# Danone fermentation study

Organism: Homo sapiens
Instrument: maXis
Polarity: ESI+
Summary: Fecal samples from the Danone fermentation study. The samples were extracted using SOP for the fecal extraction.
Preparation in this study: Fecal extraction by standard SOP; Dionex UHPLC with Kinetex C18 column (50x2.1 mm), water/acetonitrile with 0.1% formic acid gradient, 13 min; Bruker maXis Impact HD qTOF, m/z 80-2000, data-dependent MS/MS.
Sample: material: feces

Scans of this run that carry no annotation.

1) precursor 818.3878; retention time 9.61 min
> (99.119,316)
> (101.129,168)
> (118.141,172)
> (157.185,143)
> (195.227,152)
> (215.247,197)
> (255.255,209)
> (534.670,148)
> (741.274,160)
> (763.804,180)
> (764.503,324)
> (764.823,320)
> (765.155,443)
> (765.481,193)
> (797.860,455)
> (798.354,332)
> (814.846,779)
> (815.352,971)
> (815.869,861)
> (815.933,299)
> (816.370,1000)
> (818.389,668)

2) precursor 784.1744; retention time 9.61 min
> (81.063,65)
> (87.076,141)
> (99.118,66)
> (117.136,76)
> (157.163,75)
> (177.180,52)
> (233.260,83)
> (261.270,68)
> (496.520,47)
> (509.521,46)
> (510.515,45)
> (554.569,71)
> (738.782,53)
> (754.801,48)
> (762.805,46)
> (776.841,61)
> (780.853,54)
> (781.509,161)
> (781.836,148)
> (782.168,156)
> (782.529,200)
> (784.174,1000)

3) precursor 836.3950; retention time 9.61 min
> (87.078,204)
> (99.118,132)
> (117.134,185)
> (186.197,99)
> (244.258,150)
> (296.309,90)
> (337.229,287)
> (438.453,134)
> (526.049,92)
> (756.787,86)
> (783.149,128)
> (783.329,86)
> (783.486,99)
> (783.825,209)
> (784.178,296)
> (784.508,132)
> (833.413,213)
> (833.916,171)
> (834.416,153)
> (834.797,86)
> (834.853,95)
> (836.397,1000)

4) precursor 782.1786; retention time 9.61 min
> (81.060,335)
> (99.120,462)
> (101.136,340)
> (117.138,344)
> (157.181,311)
> (308.329,222)
> (325.674,250)
> (417.419,288)
> (428.457,241)
> (445.401,245)
> (447.470,344)
> (475.486,278)
> (495.506,420)
> (525.549,316)
> (554.582,325)
> (621.666,307)
> (661.694,222)
> (737.772,255)
> (738.776,245)
> (778.826,392)
> (779.827,260)
> (782.180,1000)

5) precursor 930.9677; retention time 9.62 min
> (81.062,124)
> (87.077,147)
> (117.135,78)
> (157.180,82)
> (175.201,104)
> (447.465,134)
> (505.525,119)
> (563.587,176)
> (621.655,169)
> (679.718,152)
> (680.720,98)
> (737.783,229)
> (738.789,89)
> (795.846,161)
> (853.914,124)
> (854.918,87)
> (912.973,72)
> (921.007,78)
> (927.543,107)
> (928.496,366)
> (928.997,276)
> (930.978,1000)

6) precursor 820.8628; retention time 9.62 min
> (87.074,55)
> (99.116,55)
> (157.180,102)
> (175.197,49)
> (206.217,58)
> (216.256,50)
> (264.286,65)
> (337.232,98)
> (587.772,49)
> (764.484,73)
> (764.820,100)
> (765.141,61)
> (765.483,78)
> (777.325,48)
> (797.867,87)
> (798.343,80)
> (799.362,47)
> (816.873,61)
> (818.388,326)
> (818.706,47)
> (818.892,225)
> (820.867,1000)

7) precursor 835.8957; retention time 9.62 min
> (87.081,55)
> (99.117,61)
> (115.122,50)
> (157.181,127)
> (234.268,53)
> (258.262,54)
> (313.315,48)
> (337.238,181)
> (368.416,47)
> (381.762,53)
> (409.418,69)
> (467.482,57)
> (554.588,50)
> (621.644,50)
> (783.166,50)
> (783.488,54)
> (783.822,221)
> (784.164,125)
> (784.498,181)
> (833.417,91)
> (833.913,95)
> (835.895,1000)

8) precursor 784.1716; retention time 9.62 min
> (81.063,50)
> (87.077,115)
> (99.117,55)
> (117.136,52)
> (175.198,72)
> (233.269,43)
> (337.228,51)
> (447.463,59)
> (487.505,51)
> (495.508,43)
> (613.151,43)
> (649.672,45)
> (698.730,62)
> (719.771,45)
> (767.821,46)
> (780.816,48)
> (781.503,141)
> (781.774,43)
> (781.835,154)
> (782.181,162)
> (782.510,246)
> (784.171,1000)

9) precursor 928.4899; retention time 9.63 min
> (81.062,261)
> (87.078,481)
> (117.136,607)
> (175.199,306)
> (389.402,410)
> (447.460,469)
> (505.526,692)
> (563.592,354)
> (621.655,749)
> (622.658,229)
> (679.717,604)
> (737.783,539)
> (738.781,455)
> (795.858,499)
> (853.907,362)
> (854.908,308)
> (907.959,372)
> (908.458,455)
> (908.975,250)
> (911.981,278)
> (921.501,264)
> (928.503,1000)

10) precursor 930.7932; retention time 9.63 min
> (87.060,100)
> (99.099,58)
> (117.112,41)
> (157.153,44)
> (175.164,75)
> (389.332,61)
> (447.378,55)
> (505.432,62)
> (563.481,69)
> (621.536,81)
> (679.586,78)
> (737.645,78)
> (795.696,109)
> (853.752,64)
> (907.793,56)
> (908.305,63)
> (908.790,43)
> (921.325,40)
> (927.863,40)
> (928.316,245)
> (928.823,283)
> (930.798,1000)

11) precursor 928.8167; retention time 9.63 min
> (87.060,689)
> (99.100,416)
> (175.168,300)
> (203.165,255)
> (233.218,278)
> (371.311,272)
> (389.327,398)
> (505.429,400)
> (506.440,242)
> (563.483,606)
> (621.541,446)
> (679.601,377)
> (680.602,313)
> (737.638,692)
> (795.693,555)
> (853.746,424)
> (907.785,490)
> (908.288,450)
> (908.796,330)
> (911.795,212)
> (926.830,238)
> (928.820,1000)

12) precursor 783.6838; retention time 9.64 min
> (81.086,39)
> (87.060,95)
> (117.114,128)
> (186.159,48)
> (226.158,37)
> (233.217,61)
> (255.200,39)
> (287.242,44)
> (389.321,45)
> (389.856,53)
> (438.371,48)
> (447.384,61)
> (496.420,52)
> (500.130,39)
> (525.456,49)
> (679.595,38)
> (779.696,62)
> (781.367,67)
> (781.675,75)
> (781.738,59)
> (782.035,239)
> (783.683,1000)

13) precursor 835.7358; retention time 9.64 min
> (87.058,84)
> (99.097,74)
> (117.115,71)
> (157.138,66)
> (287.740,63)
> (325.283,83)
> (337.168,57)
> (371.310,49)
> (409.345,49)
> (496.436,59)
> (517.466,49)
> (526.459,53)
> (679.594,53)
> (783.010,97)
> (783.352,63)
> (783.674,124)
> (784.047,137)
> (784.357,92)
> (833.251,137)
> (833.632,52)
> (833.752,103)
> (835.737,1000)

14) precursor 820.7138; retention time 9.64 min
> (81.082,71)
> (115.097,73)
> (157.155,160)
> (175.162,56)
> (235.202,64)
> (261.752,98)
> (291.282,85)
> (293.253,81)
> (351.322,48)
> (697.679,63)
> (763.635,56)
> (763.972,50)
> (764.340,88)
> (764.665,60)
> (765.005,135)
> (768.340,58)
> (776.665,60)
> (797.700,102)
> (816.721,127)
> (818.235,237)
> (818.725,247)
> (820.709,1000)

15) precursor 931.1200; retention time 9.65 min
> (87.043,139)
> (99.082,29)
> (117.091,35)
> (233.174,24)
> (505.334,32)
> (563.371,29)
> (621.425,41)
> (679.458,36)
> (680.472,22)
> (737.505,66)
> (795.538,25)
> (853.589,31)
> (907.619,69)
> (908.122,81)
> (908.620,54)
> (911.630,27)
> (927.187,32)
> (928.142,247)
> (928.644,331)
> (929.077,35)
> (929.162,458)
> (931.121,1000)

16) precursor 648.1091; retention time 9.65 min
> (117.091,47)
> (118.094,24)
> (175.135,33)
> (213.111,21)
> (255.155,21)
> (325.215,30)
> (337.105,1000)
> (338.110,86)
> (387.231,20)
> (487.319,26)
> (505.329,23)
> (525.353,21)
> (621.416,34)
> (628.759,20)
> (646.123,24)
> (646.447,37)
> (648.109,469)

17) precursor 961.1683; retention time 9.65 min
> (99.082,40)
> (117.089,37)
> (337.102,79)
> (338.112,31)
> (365.132,40)
> (505.331,44)
> (621.410,32)
> (661.442,33)
> (853.568,42)
> (911.622,48)
> (931.120,37)
> (932.155,37)
> (956.972,32)
> (957.162,42)
> (957.681,48)
> (958.193,164)
> (958.266,31)
> (958.318,43)
> (958.696,175)
> (959.189,176)
> (959.651,334)
> (961.167,1000)

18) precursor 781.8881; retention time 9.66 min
> (81.032,389)
> (87.044,808)
> (117.088,394)
> (176.134,209)
> (233.170,283)
> (267.181,361)
> (305.869,357)
> (363.918,438)
> (496.329,307)
> (505.334,217)
> (525.866,229)
> (553.361,229)
> (612.419,221)
> (621.412,229)
> (698.999,209)
> (737.500,320)
> (776.898,209)
> (779.499,262)
> (779.584,221)
> (779.895,234)
> (780.228,922)
> (781.878,1000)

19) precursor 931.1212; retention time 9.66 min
> (81.032,22)
> (87.044,73)
> (117.090,18)
> (200.122,18)
> (203.127,26)
> (337.100,19)
> (447.295,17)
> (505.330,21)
> (563.383,35)
> (621.417,36)
> (679.459,37)
> (737.510,27)
> (795.545,32)
> (907.619,75)
> (908.122,68)
> (908.623,48)
> (909.117,44)
> (927.191,20)
> (928.143,251)
> (928.644,306)
> (929.158,281)
> (931.121,1000)

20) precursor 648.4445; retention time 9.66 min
> (115.078,33)
> (117.093,84)
> (157.102,35)
> (186.125,70)
> (215.147,31)
> (267.178,36)
> (273.185,56)
> (302.210,27)
> (314.207,29)
> (324.883,34)
> (325.221,27)
> (337.106,651)
> (338.104,77)
> (389.247,35)
> (438.795,33)
> (447.305,31)
> (563.382,61)
> (621.415,30)
> (646.430,39)
> (646.745,39)
> (646.805,51)
> (648.442,1000)

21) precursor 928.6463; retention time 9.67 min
> (81.030,143)
> (87.043,293)
> (117.090,102)
> (203.130,76)
> (337.105,111)
> (447.295,96)
> (505.336,173)
> (533.334,90)
> (563.373,91)
> (679.469,101)
> (795.546,99)
> (853.594,89)
> (854.590,103)
> (878.592,76)
> (907.609,271)
> (908.122,376)
> (908.618,207)
> (909.111,84)
> (925.648,242)
> (926.181,79)
> (926.672,112)
> (928.645,1000)

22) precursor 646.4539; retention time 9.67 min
> (99.080,168)
> (101.100,70)
> (115.075,109)
> (117.092,130)
> (175.130,76)
> (186.129,102)
> (227.819,102)
> (233.176,104)
> (244.165,80)
> (273.188,170)
> (291.222,69)
> (337.103,1000)
> (338.111,77)
> (371.247,86)
> (438.326,69)
> (438.799,81)
> (467.308,129)
> (505.337,100)
> (563.381,206)
> (572.717,79)
> (621.410,94)
> (646.452,111)

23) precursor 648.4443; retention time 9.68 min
> (81.032,26)
> (99.081,28)
> (115.076,34)
> (117.091,59)
> (157.122,26)
> (175.136,29)
> (186.122,40)
> (215.147,48)
> (247.833,47)
> (267.178,40)
> (273.183,40)
> (286.864,40)
> (302.207,25)
> (337.105,749)
> (338.108,103)
> (383.266,27)
> (389.251,41)
> (447.290,39)
> (621.411,37)
> (646.451,44)
> (646.941,41)
> (648.444,1000)

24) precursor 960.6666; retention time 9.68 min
> (81.031,16)
> (101.071,18)
> (117.090,30)
> (175.131,36)
> (190.905,18)
> (233.178,28)
> (447.290,30)
> (505.337,31)
> (506.339,19)
> (563.374,18)
> (564.372,21)
> (621.415,38)
> (622.431,18)
> (679.471,28)
> (737.533,35)
> (795.553,33)
> (957.171,49)
> (957.686,34)
> (958.192,161)
> (958.441,17)
> (958.690,97)
> (960.669,1000)

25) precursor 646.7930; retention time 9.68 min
> (81.032,78)
> (99.081,100)
> (117.092,126)
> (175.132,86)
> (186.127,71)
> (215.143,83)
> (244.167,114)
> (247.832,124)
> (273.188,61)
> (286.863,68)
> (302.210,64)
> (306.209,74)
> (325.219,64)
> (331.232,55)
> (337.105,1000)
> (380.255,75)
> (390.265,56)
> (447.290,94)
> (505.347,66)
> (563.377,74)
> (621.441,63)
> (646.802,93)

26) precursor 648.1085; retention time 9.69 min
> (99.080,31)
> (117.093,40)
> (175.133,38)
> (186.125,39)
> (215.145,50)
> (233.179,24)
> (247.831,33)
> (267.178,31)
> (273.180,20)
> (302.208,20)
> (305.872,19)
> (325.218,28)
> (337.106,283)
> (338.105,42)
> (438.291,23)
> (447.294,23)
> (467.308,25)
> (505.339,22)
> (563.374,23)
> (621.420,28)
> (646.432,48)
> (648.108,1000)

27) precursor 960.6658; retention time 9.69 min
> (87.045,16)
> (117.089,19)
> (190.901,15)
> (337.099,14)
> (389.247,17)
> (445.269,12)
> (447.292,15)
> (505.337,16)
> (563.377,32)
> (621.416,27)
> (679.398,14)
> (679.454,28)
> (737.503,31)
> (795.540,20)
> (853.584,31)
> (911.615,14)
> (912.644,15)
> (957.674,22)
> (957.979,12)
> (958.194,130)
> (958.690,140)
> (960.667,1000)

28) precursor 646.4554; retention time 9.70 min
> (99.082,123)
> (117.091,413)
> (175.135,297)
> (185.118,131)
> (215.145,118)
> (233.172,157)
> (244.169,371)
> (247.830,274)
> (267.181,247)
> (305.871,245)
> (337.102,1000)
> (389.252,255)
> (445.268,131)
> (447.293,301)
> (467.311,170)
> (487.313,116)
> (496.326,127)
> (505.328,253)
> (545.347,116)
> (563.383,178)
> (621.412,198)

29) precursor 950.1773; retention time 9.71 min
> (99.080,248)
> (101.096,278)
> (117.090,553)
> (157.120,264)
> (175.135,535)
> (215.148,201)
> (244.166,232)
> (273.189,479)
> (447.295,214)
> (505.336,284)
> (563.385,200)
> (621.415,351)
> (679.468,369)
> (737.505,337)
> (795.551,212)
> (853.596,197)
> (923.119,217)
> (945.637,386)
> (946.148,1000)
> (946.656,920)
> (947.148,347)
> (947.657,356)

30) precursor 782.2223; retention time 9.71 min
> (87.045,388)
> (99.080,309)
> (101.096,199)
> (117.092,309)
> (175.134,260)
> (331.222,167)
> (383.268,158)
> (409.269,214)
> (438.289,269)
> (468.322,210)
> (496.326,217)
> (505.343,153)
> (525.354,314)
> (554.375,212)
> (621.415,217)
> (679.462,181)
> (737.508,348)
> (738.512,178)
> (776.543,162)
> (779.514,544)
> (780.263,181)
> (782.227,1000)

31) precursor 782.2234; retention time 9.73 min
> (87.043,490)
> (101.099,517)
> (117.091,540)
> (157.125,338)
> (175.132,361)
> (186.122,373)
> (363.913,365)
> (389.244,335)
> (447.297,380)
> (496.318,384)
> (505.341,566)
> (545.362,354)
> (563.375,449)
> (583.402,415)
> (583.898,323)
> (679.460,528)
> (737.506,460)
> (776.215,810)
> (779.515,536)
> (780.235,471)
> (780.567,335)
> (782.220,1000)

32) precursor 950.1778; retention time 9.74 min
> (117.090,612)
> (157.124,245)
> (175.132,417)
> (233.172,280)
> (244.169,485)
> (273.188,690)
> (291.215,250)
> (302.207,352)
> (331.224,441)
> (360.251,371)
> (418.298,268)
> (505.342,302)
> (563.377,346)
> (621.415,280)
> (679.462,363)
> (737.500,275)
> (795.536,344)
> (853.590,407)
> (945.642,442)
> (946.142,833)
> (946.640,1000)
> (947.155,391)

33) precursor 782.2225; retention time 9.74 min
> (87.045,265)
> (99.081,550)
> (117.090,368)
> (157.121,223)
> (175.133,191)
> (273.192,223)
> (389.257,211)
> (409.261,283)
> (438.791,189)
> (447.287,327)
> (467.810,225)
> (496.336,217)
> (496.830,277)
> (525.350,376)
> (583.392,271)
> (612.910,255)
> (621.421,255)
> (679.459,227)
> (737.504,267)
> (779.520,199)
> (780.221,199)
> (782.220,1000)

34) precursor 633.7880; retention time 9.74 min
> (81.030,442)
> (87.043,519)
> (99.081,285)
> (108.084,874)
> (115.075,175)
> (117.090,1000)
> (137.111,178)
> (157.119,199)
> (166.126,181)
> (175.131,261)
> (215.147,209)
> (233.167,181)
> (234.176,160)
> (253.845,242)
> (331.211,292)
> (337.102,285)
> (389.243,221)
> (398.776,153)
> (447.292,331)
> (505.335,184)
> (563.373,264)
> (631.404,255)

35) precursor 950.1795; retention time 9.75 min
> (101.097,361)
> (115.076,259)
> (117.091,704)
> (157.121,303)
> (175.133,603)
> (233.175,283)
> (244.166,371)
> (273.188,523)
> (302.207,287)
> (360.249,248)
> (389.255,304)
> (447.292,292)
> (505.336,354)
> (563.382,259)
> (621.415,337)
> (679.459,369)
> (737.506,414)
> (795.542,552)
> (945.643,361)
> (946.145,1000)
> (946.649,677)
> (947.140,311)

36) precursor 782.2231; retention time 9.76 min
> (87.042,353)
> (99.080,358)
> (101.098,194)
> (117.095,414)
> (175.134,251)
> (186.127,266)
> (255.154,189)
> (313.206,187)
> (325.222,281)
> (363.913,238)
> (389.249,228)
> (409.264,358)
> (447.292,207)
> (467.309,581)
> (496.330,197)
> (525.352,317)
> (563.368,325)
> (679.467,258)
> (778.561,199)
> (779.523,269)
> (780.559,248)
> (782.218,1000)

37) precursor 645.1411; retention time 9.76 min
> (81.031,401)
> (99.081,456)
> (117.091,979)
> (157.122,563)
> (175.134,680)
> (233.174,456)
> (247.829,806)
> (267.177,919)
> (273.186,431)
> (313.201,419)
> (331.210,420)
> (380.248,461)
> (389.254,580)
> (409.269,548)
> (438.288,696)
> (438.791,436)
> (447.291,688)
> (467.308,429)
> (496.326,468)
> (505.334,700)
> (563.377,1000)
> (621.419,804)

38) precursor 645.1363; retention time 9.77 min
> (81.032,912)
> (99.080,431)
> (101.096,441)
> (117.090,584)
> (175.133,803)
> (186.125,471)
> (247.830,758)
> (267.180,817)
> (273.185,597)
> (305.873,718)
> (306.206,438)
> (380.249,435)
> (389.254,672)
> (409.271,531)
> (409.767,406)
> (438.288,390)
> (438.790,400)
> (447.293,1000)
> (467.306,498)
> (505.337,610)
> (563.377,695)
> (621.423,647)

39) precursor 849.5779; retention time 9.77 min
> (99.082,132)
> (215.148,56)
> (264.168,41)
> (284.821,43)
> (762.998,58)
> (797.551,39)
> (805.542,41)
> (806.532,46)
> (808.000,52)
> (815.208,38)
> (826.561,82)
> (827.066,74)
> (827.575,94)
> (829.543,44)
> (845.035,40)
> (845.587,86)
> (846.576,56)
> (846.911,79)
> (847.105,119)
> (847.293,50)
> (847.606,155)
> (849.575,1000)

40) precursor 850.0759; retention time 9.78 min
> (87.044,144)
> (99.080,64)
> (101.069,59)
> (145.083,32)
> (157.125,48)
> (175.133,58)
> (291.224,34)
> (293.203,43)
> (648.439,47)
> (805.531,41)
> (806.534,40)
> (826.580,96)
> (827.086,113)
> (827.579,71)
> (836.933,36)
> (846.585,50)
> (847.103,353)
> (847.220,40)
> (847.594,437)
> (847.666,50)
> (848.101,218)
> (850.077,1000)

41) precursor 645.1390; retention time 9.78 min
> (99.081,531)
> (101.095,391)
> (117.091,1000)
> (157.105,461)
> (175.134,637)
> (186.124,447)
> (215.147,452)
> (233.179,369)
> (247.829,536)
> (267.176,718)
> (305.871,456)
> (325.223,400)
> (380.251,420)
> (389.251,625)
> (438.288,524)
> (447.293,893)
> (467.308,421)
> (467.812,384)
> (496.827,404)
> (505.336,822)
> (563.375,882)
> (621.417,671)

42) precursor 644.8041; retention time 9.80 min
> (81.031,657)
> (99.081,452)
> (117.091,1000)
> (175.133,411)
> (186.123,520)
> (244.163,408)
> (247.830,933)
> (248.165,369)
> (267.177,736)
> (273.186,369)
> (305.875,512)
> (306.211,521)
> (325.220,489)
> (389.255,474)
> (409.265,380)
> (438.289,363)
> (438.791,371)
> (447.295,617)
> (467.309,364)
> (505.336,592)
> (563.379,438)
> (621.421,632)

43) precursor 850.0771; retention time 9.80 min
> (81.031,47)
> (99.080,49)
> (117.092,41)
> (157.121,48)
> (337.108,99)
> (353.223,41)
> (365.131,45)
> (396.004,39)
> (487.341,58)
> (584.837,38)
> (732.577,39)
> (769.565,44)
> (778.535,42)
> (798.055,42)
> (808.002,78)
> (826.558,57)
> (827.568,40)
> (833.154,38)
> (847.100,326)
> (847.603,521)
> (848.109,111)
> (850.076,1000)

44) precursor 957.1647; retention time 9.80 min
> (87.043,837)
> (117.091,640)
> (233.177,261)
> (313.198,249)
> (389.254,486)
> (447.292,477)
> (505.333,1000)
> (506.335,274)
> (563.375,978)
> (564.377,307)
> (621.421,744)
> (622.420,325)
> (679.462,815)
> (680.468,430)
> (737.504,813)
> (738.501,303)
> (795.554,686)
> (796.556,389)
> (853.588,709)
> (911.626,523)
> (912.624,353)
> (957.161,644)

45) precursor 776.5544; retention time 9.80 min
> (87.043,432)
> (99.083,733)
> (101.094,444)
> (117.087,851)
> (157.122,466)
> (175.132,745)
> (233.177,516)
> (267.177,512)
> (273.188,550)
> (325.220,426)
> (389.251,624)
> (409.272,649)
> (438.288,1000)
> (447.295,512)
> (467.310,605)
> (496.330,811)
> (505.336,484)
> (525.345,444)
> (563.375,603)
> (621.423,472)
> (679.468,382)
> (737.495,388)

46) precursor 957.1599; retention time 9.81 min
> (87.044,479)
> (99.082,373)
> (115.074,353)
> (117.092,585)
> (175.134,294)
> (233.177,367)
> (313.200,219)
> (447.298,516)
> (505.339,535)
> (563.379,612)
> (621.418,763)
> (622.425,287)
> (679.461,699)
> (680.469,312)
> (737.500,543)
> (795.552,660)
> (796.554,255)
> (853.584,501)
> (911.629,308)
> (936.640,240)
> (937.647,221)
> (957.167,1000)

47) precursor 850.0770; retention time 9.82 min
> (157.125,139)
> (177.179,59)
> (190.899,85)
> (204.140,55)
> (352.255,53)
> (719.422,57)
> (738.513,59)
> (739.518,70)
> (741.623,57)
> (775.511,66)
> (805.542,76)
> (807.555,63)
> (808.006,89)
> (826.574,55)
> (827.058,55)
> (827.088,89)
> (846.574,66)
> (847.095,198)
> (847.251,76)
> (847.590,215)
> (848.103,121)
> (850.074,1000)

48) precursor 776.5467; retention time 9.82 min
> (87.045,333)
> (99.081,591)
> (117.090,1000)
> (157.124,395)
> (186.126,551)
> (267.179,385)
> (286.858,320)
> (305.872,500)
> (325.219,425)
> (438.289,514)
> (447.296,516)
> (467.308,618)
> (496.335,554)
> (496.832,285)
> (525.352,578)
> (554.370,417)
> (563.375,390)
> (583.393,500)
> (621.416,339)
> (641.429,293)
> (679.463,414)
> (737.505,672)

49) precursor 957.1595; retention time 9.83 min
> (81.029,212)
> (87.044,475)
> (99.079,243)
> (117.092,366)
> (175.136,183)
> (447.290,225)
> (505.335,392)
> (563.377,405)
> (621.419,444)
> (679.456,267)
> (680.475,218)
> (737.499,418)
> (795.538,352)
> (796.549,221)
> (853.585,185)
> (911.625,226)
> (912.628,205)
> (936.636,216)
> (937.132,312)
> (954.678,207)
> (955.182,185)
> (957.161,1000)

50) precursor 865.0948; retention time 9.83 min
> (87.042,72)
> (99.075,57)
> (157.125,67)
> (337.105,66)
> (338.103,51)
> (343.213,54)
> (365.133,89)
> (371.233,57)
> (514.302,57)
> (648.445,65)
> (783.541,78)
> (785.510,53)
> (860.570,81)
> (860.927,160)
> (861.248,216)
> (861.913,95)
> (862.119,125)
> (862.604,90)
> (862.626,108)
> (863.112,62)
> (863.579,228)
> (865.099,1000)

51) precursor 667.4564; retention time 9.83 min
> (81.030,99)
> (87.044,224)
> (117.091,237)
> (186.127,151)
> (191.906,154)
> (227.822,99)
> (247.832,104)
> (291.219,112)
> (302.210,128)
> (337.103,206)
> (366.139,151)
> (384.268,109)
> (438.787,141)
> (448.323,107)
> (545.895,112)
> (642.538,99)
> (648.104,315)
> (648.448,318)
> (653.501,102)
> (663.436,109)
> (665.652,102)
> (667.454,1000)

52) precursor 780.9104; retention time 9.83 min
> (81.031,553)
> (87.042,492)
> (117.091,1000)
> (175.133,411)
> (215.145,372)
> (233.173,489)
> (244.168,452)
> (380.242,363)
> (438.284,570)
> (447.290,483)
> (467.305,505)
> (496.333,430)
> (496.831,411)
> (505.330,441)
> (525.353,402)
> (554.875,578)
> (563.374,483)
> (583.392,360)
> (583.897,363)
> (679.456,494)
> (737.500,380)
> (776.561,397)

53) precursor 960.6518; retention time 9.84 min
> (87.044,18)
> (99.081,9)
> (175.132,14)
> (389.254,12)
> (447.296,15)
> (505.329,13)
> (563.375,14)
> (621.418,24)
> (679.457,20)
> (737.507,32)
> (738.504,9)
> (795.539,13)
> (853.589,13)
> (911.628,10)
> (936.630,15)
> (937.141,21)
> (937.647,13)
> (957.161,61)
> (957.666,71)
> (958.188,186)
> (958.692,158)
> (960.664,1000)

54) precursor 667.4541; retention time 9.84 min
> (87.042,132)
> (109.107,104)
> (117.091,179)
> (200.121,206)
> (203.098,107)
> (227.822,146)
> (247.833,154)
> (248.161,104)
> (283.292,102)
> (311.299,198)
> (325.198,173)
> (335.713,104)
> (337.105,121)
> (357.220,162)
> (366.378,104)
> (445.270,126)
> (619.402,135)
> (648.104,244)
> (648.444,321)
> (659.446,115)
> (663.464,115)
> (667.455,1000)

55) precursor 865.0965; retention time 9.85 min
> (99.079,67)
> (157.121,51)
> (190.903,106)
> (203.120,47)
> (215.173,48)
> (293.201,49)
> (331.232,54)
> (338.125,43)
> (365.131,56)
> (366.139,52)
> (505.327,60)
> (563.394,42)
> (856.167,51)
> (860.568,56)
> (860.924,170)
> (861.262,149)
> (861.566,71)
> (862.112,220)
> (862.619,180)
> (863.134,91)
> (863.566,206)
> (865.101,1000)

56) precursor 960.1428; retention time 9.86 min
> (81.030,29)
> (87.044,93)
> (99.079,32)
> (117.090,50)
> (175.132,27)
> (389.261,57)
> (447.288,36)
> (505.335,54)
> (563.374,40)
> (621.429,37)
> (679.462,62)
> (737.503,61)
> (795.545,55)
> (853.590,40)
> (911.622,37)
> (936.636,55)
> (937.142,78)
> (937.639,32)
> (957.160,275)
> (957.664,304)
> (958.185,607)
> (960.142,1000)

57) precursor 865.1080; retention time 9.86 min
> (117.088,66)
> (175.138,64)
> (264.181,48)
> (273.192,60)
> (327.192,40)
> (355.273,42)
> (371.245,57)
> (526.719,50)
> (545.370,37)
> (619.387,46)
> (747.343,40)
> (783.871,57)
> (860.904,219)
> (861.272,83)
> (861.580,105)
> (861.935,161)
> (862.117,174)
> (862.629,202)
> (863.132,114)
> (863.524,55)
> (863.576,56)
> (865.102,1000)

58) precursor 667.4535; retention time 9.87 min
> (87.043,57)
> (101.097,54)
> (117.092,100)
> (186.123,41)
> (247.833,48)
> (273.176,38)
> (282.283,40)
> (305.872,46)
> (325.201,57)
> (331.730,39)
> (344.253,43)
> (363.248,36)
> (365.135,47)
> (380.243,78)
> (467.307,50)
> (563.386,53)
> (621.415,41)
> (648.132,83)
> (664.452,41)
> (665.472,57)
> (665.797,40)
> (667.454,1000)

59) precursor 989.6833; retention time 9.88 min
> (115.075,43)
> (117.090,36)
> (186.123,37)
> (309.259,31)
> (319.208,30)
> (505.342,33)
> (540.783,32)
> (563.371,45)
> (737.512,48)
> (778.559,31)
> (783.879,49)
> (902.599,46)
> (960.658,94)
> (961.177,49)
> (961.662,71)
> (986.175,129)
> (986.687,93)
> (987.200,181)
> (987.654,37)
> (987.718,134)
> (988.180,62)
> (989.691,1000)

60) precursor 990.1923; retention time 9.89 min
> (206.140,28)
> (337.105,53)
> (621.408,25)
> (679.461,23)
> (738.499,35)
> (795.533,23)
> (853.583,47)
> (855.006,29)
> (880.293,26)
> (959.637,26)
> (960.144,31)
> (960.661,37)
> (961.172,67)
> (961.640,24)
> (986.206,31)
> (986.659,23)
> (986.715,75)
> (987.209,157)
> (987.714,98)
> (988.197,61)
> (988.682,403)
> (990.193,1000)

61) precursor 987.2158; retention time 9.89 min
> (115.079,205)
> (157.124,321)
> (175.917,212)
> (233.177,455)
> (322.228,314)
> (337.108,782)
> (389.257,289)
> (429.276,295)
> (447.294,314)
> (503.327,333)
> (505.325,231)
> (621.436,333)
> (679.452,301)
> (754.073,212)
> (854.588,404)
> (864.589,237)
> (901.584,244)
> (959.646,212)
> (961.669,231)
> (979.146,224)
> (985.213,244)
> (987.230,1000)

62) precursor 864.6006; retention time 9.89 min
> (81.031,60)
> (190.899,54)
> (215.163,54)
> (255.158,65)
> (353.233,69)
> (467.311,55)
> (468.365,58)
> (783.239,89)
> (783.554,84)
> (785.508,93)
> (843.565,80)
> (860.233,110)
> (860.273,98)
> (860.574,167)
> (860.919,348)
> (861.262,199)
> (861.592,162)
> (861.921,61)
> (862.119,212)
> (862.261,68)
> (862.623,114)
> (864.601,1000)

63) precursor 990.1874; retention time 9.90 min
> (117.090,34)
> (233.177,20)
> (337.098,31)
> (366.148,24)
> (621.420,25)
> (679.446,30)
> (737.498,39)
> (842.285,21)
> (903.114,24)
> (908.608,20)
> (931.236,19)
> (959.667,25)
> (961.176,27)
> (962.180,22)
> (986.214,47)
> (986.697,35)
> (987.211,132)
> (987.718,112)
> (988.224,87)
> (988.442,23)
> (988.685,321)
> (990.190,1000)
